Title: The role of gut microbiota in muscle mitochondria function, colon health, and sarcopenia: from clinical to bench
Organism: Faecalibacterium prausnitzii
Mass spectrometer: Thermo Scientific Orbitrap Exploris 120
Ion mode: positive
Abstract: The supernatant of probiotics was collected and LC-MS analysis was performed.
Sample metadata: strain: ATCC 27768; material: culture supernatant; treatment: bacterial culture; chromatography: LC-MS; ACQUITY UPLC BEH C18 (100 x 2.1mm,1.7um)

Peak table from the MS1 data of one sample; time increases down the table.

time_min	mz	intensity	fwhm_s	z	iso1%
0.29	680.5	3.1e6	3	1	50
0.29	708.5	2.6e6	3	1	48
0.29	536.2	2.4e6	2	1	46
0.29	628.2	2.3e6	3	-	-
0.29	610.2	2.2e6	3	1	58
0.29	702.2	2.2e6	2	-	-
0.29	554.2	1.8e6	3	-	-
0.29	736.5	1.8e6	3	1	48
0.29	776.2	1.7e6	2	1	65
0.29	629.2	1.6e6	3	-	-
0.29	162.1	1.4e6	3	-	-
0.29	684.2	1.2e6	3	1	60
0.29	704.2	1.1e6	3	1	41
0.29	850.2	1.1e6	3	1	74
0.29	630.2	1.0e6	3	-	-
0.29	778.2	9.1e5	2	-	-
0.29	242.0	7.2e5	3	-	-
0.29	924.3	5.8e5	3	1	88
0.29	758.2	5.2e5	3	-	-
0.29	556.2	5.0e5	3	1	42
0.29	403.2	4.7e5	4	-	-
0.29	759.2	4.1e5	3	1	60
0.29	998.3	3.0e5	3	1	89
0.29	373.1	2.4e5	3	-	-
0.29	480.3	2.3e5	3	-	-
0.29	383.2	2.2e5	3	-	-
0.30	406.2	3.0e6	3	1	23
0.30	322.2	2.4e6	3	1	25
0.30	301.2	2.3e6	3	1	21
0.30	241.1	1.8e6	2	-	-
0.30	431.4	1.8e6	2	-	-
0.30	318.2	1.8e6	3	1	21
0.30	305.2	1.6e6	3	-	-
0.30	173.1	1.5e6	3	-	-
0.30	346.2	1.5e6	3	1	19
0.30	418.2	1.2e6	2	-	-
0.30	275.1	1.0e6	2	1	17
0.30	257.1	9.1e5	2	-	-
0.30	254.2	7.7e5	3	-	-
0.30	306.2	6.6e5	2	-	-
0.30	357.2	5.9e5	3	-	-
0.30	446.3	5.2e5	3	-	-
0.30	289.2	3.1e5	4	-	-
0.30	374.2	2.3e5	4	-	-
0.31	421.3	3.5e6	2	-	-
0.31	352.3	3.5e6	3	1	25
0.31	209.2	3.0e6	3	-	-
0.31	336.3	2.7e6	3	1	21
0.31	376.3	2.5e6	3	1	25
0.31	294.2	2.2e6	3	-	-
0.31	233.2	1.7e6	5	-	-
0.31	280.2	1.7e6	3	-	-
0.31	291.2	1.6e6	3	1	13
0.31	449.3	1.5e6	3	1	25
0.31	198.2	1.4e6	3	-	-
0.31	308.2	1.4e6	3	-	-
0.31	170.1	1.3e6	5	-	-
0.31	242.2	1.3e6	3	-	-
0.31	310.2	1.2e6	3	-	-
0.31	485.3	8.8e5	3	-	-
0.31	307.1	8.7e5	3	-	-
0.31	249.2	8.1e5	4	-	-
0.31	366.3	6.9e5	3	-	-
0.31	236.2	6.4e5	3	-	-
0.31	326.3	6.1e5	4	-	-
0.31	250.2	6.1e5	3	-	-
0.31	214.2	5.4e5	4	-	-
0.31	238.2	4.7e5	3	-	-
0.31	368.3	4.6e5	3	-	-
0.31	398.3	4.4e5	2	-	-
0.31	654.3	3.7e5	3	-	-
0.31	397.3	2.3e5	3	-	-
0.31	482.4	2.2e5	2	-	-
0.32	279.2	3.4e6	3	-	-
0.32	296.3	2.9e6	3	1	19
0.32	277.2	2.4e6	3	1	23
0.32	404.2	1.7e6	3	1	26
0.32	235.2	1.7e6	3	-	-
0.32	263.2	1.4e6	3	1	18
0.32	298.2	1.3e6	4	1	22
0.32	159.1	1.2e6	4	-	-
0.32	188.2	1.0e6	3	-	-
0.32	324.2	9.3e5	3	-	-
0.32	101.1	5.6e5	3	-	-
0.32	243.1	4.3e5	5	-	-
0.32	382.3	4.1e5	3	-	-
0.32	396.3	3.8e5	3	-	-
0.32	496.4	2.5e5	5	-	-
0.33	122.1	3.2e6	2	-	-
0.33	387.2	3.1e6	3	-	-
0.33	180.1	2.9e6	3	-	-
0.33	309.2	2.4e6	2	-	-
0.33	207.2	2.4e6	3	-	-
0.33	146.1	2.2e6	3	-	-
0.33	326.2	2.1e6	2	1	12
0.33	491.5	1.9e6	3	1	37
0.33	384.3	1.8e6	3	-	-
0.33	435.4	1.7e6	3	-	-
0.33	316.2	1.2e6	3	-	-
0.33	419.2	1.2e6	3	-	-
0.33	193.1	1.2e6	3	-	-
0.33	268.2	1.2e6	3	-	-
0.33	370.3	1.1e6	3	-	-
0.33	442.3	1.1e6	2	1	22
0.33	161.1	1.1e6	3	-	-
0.33	147.1	1.1e6	2	-	-
0.33	391.2	8.8e5	4	-	-
0.33	488.3	7.7e5	3	-	-
0.33	367.3	7.6e5	3	-	-
0.33	187.1	6.0e5	2	-	-
0.33	230.1	5.7e5	2	-	-
0.33	317.1	5.6e5	4	-	-
0.33	512.3	5.5e5	3	-	-
0.33	200.2	5.2e5	5	-	-
0.33	676.6	4.9e5	3	-	-
0.33	464.2	4.7e5	4	-	-
0.33	615.5	4.6e5	5	-	-
0.33	549.4	4.3e5	2	-	-
0.33	468.4	4.1e5	2	-	-
0.33	463.4	3.8e5	3	-	-
0.33	648.5	3.8e5	4	-	-
0.33	732.6	3.8e5	4	-	-
0.33	363.2	3.4e5	4	-	-
0.33	115.1	3.4e5	3	-	-
0.33	164.1	3.1e5	5	-	-
0.33	723.6	2.9e5	3	-	-
0.33	87.1	2.8e5	3	-	-
0.33	471.4	2.6e5	3	-	-
0.33	848.6	2.5e5	3	1	49
0.33	477.4	2.3e5	3	-	-
0.33	400.3	2.3e5	3	-	-
0.33	570.2	2.3e5	3	-	-
0.33	425.3	2.2e5	4	-	-
0.34	167.1	3.4e6	7	-	-
0.34	123.1	2.9e6	3	-	-
0.34	295.2	2.7e6	3	-	-
0.34	274.3	2.6e6	2	-	-
0.34	281.2	2.5e6	3	-	-
0.34	208.1	2.2e6	5	-	-
0.34	422.3	1.5e6	3	-	-
0.34	171.1	1.3e6	3	-	-
0.34	312.2	1.3e6	3	-	-
0.34	189.1	1.2e6	4	-	-
0.34	217.1	1.2e6	3	-	-
0.34	194.1	1.2e6	3	-	-
0.34	172.1	1.2e6	5	-	-
0.34	342.2	1.1e6	3	-	-
0.34	240.1	1.0e6	3	-	-
0.34	199.1	9.6e5	3	-	-
0.34	273.2	9.5e5	3	-	-
0.34	311.2	9.4e5	3	-	-
0.34	356.3	8.8e5	3	-	-
0.34	259.2	8.7e5	3	1	19
0.34	203.1	8.1e5	3	-	-
0.34	231.1	7.1e5	3	-	-
0.34	174.1	5.9e5	3	-	-
0.34	325.2	5.5e5	3	-	-
0.34	215.1	5.4e5	3	-	-
0.34	201.1	5.3e5	3	-	-
0.34	256.2	5.0e5	5	-	-
0.34	313.2	4.9e5	3	1	26
0.34	822.6	4.7e5	4	-	-
0.34	335.2	4.3e5	3	-	-
0.34	117.1	3.8e5	3	-	-
0.34	551.2	3.7e5	2	-	-
0.34	216.1	3.7e5	3	-	-
0.34	283.1	3.6e5	5	-	-
0.34	735.5	3.5e5	2	-	-
0.34	725.5	3.4e5	2	-	-
0.34	617.3	3.2e5	2	-	-
0.34	827.6	3.2e5	2	-	-
0.34	133.1	2.9e5	3	-	-
0.34	206.1	2.9e5	4	-	-
0.34	248.1	2.5e5	3	-	-
0.34	315.2	2.5e5	4	-	-
0.34	234.1	2.5e5	4	-	-
0.34	286.1	2.3e5	3	-	-
0.35	343.1	3.6e6	3	1	17
0.35	321.1	2.9e6	3	-	-
0.35	303.1	2.1e6	3	1	19
0.35	124.1	2.1e6	4	-	-
0.35	229.1	1.6e6	5	-	-
0.35	267.2	1.4e6	5	-	-
0.35	287.2	1.1e6	3	-	-
0.35	204.1	1.0e6	3	-	-
0.35	359.1	5.4e5	3	1	30
0.35	763.6	4.3e5	3	1	49
0.36	300.1	6.4e5	4	-	-
0.36	253.2	4.4e5	5	-	-
0.42	183.1	3.2e6	3	-	-
0.43	151.1	3.0e6	3	-	-
0.43	281.2	2.9e6	3	1	16
0.43	160.1	2.5e6	3	1	14
0.43	162.1	2.2e6	3	-	-
0.43	342.2	1.3e6	3	-	-
0.43	356.3	4.9e5	2	-	-
0.43	895.0	3.1e5	6	-	-
0.43	242.0	2.8e5	3	-	-
0.43	909.3	2.6e5	9	1	62
0.43	894.7	2.3e5	7	1	72
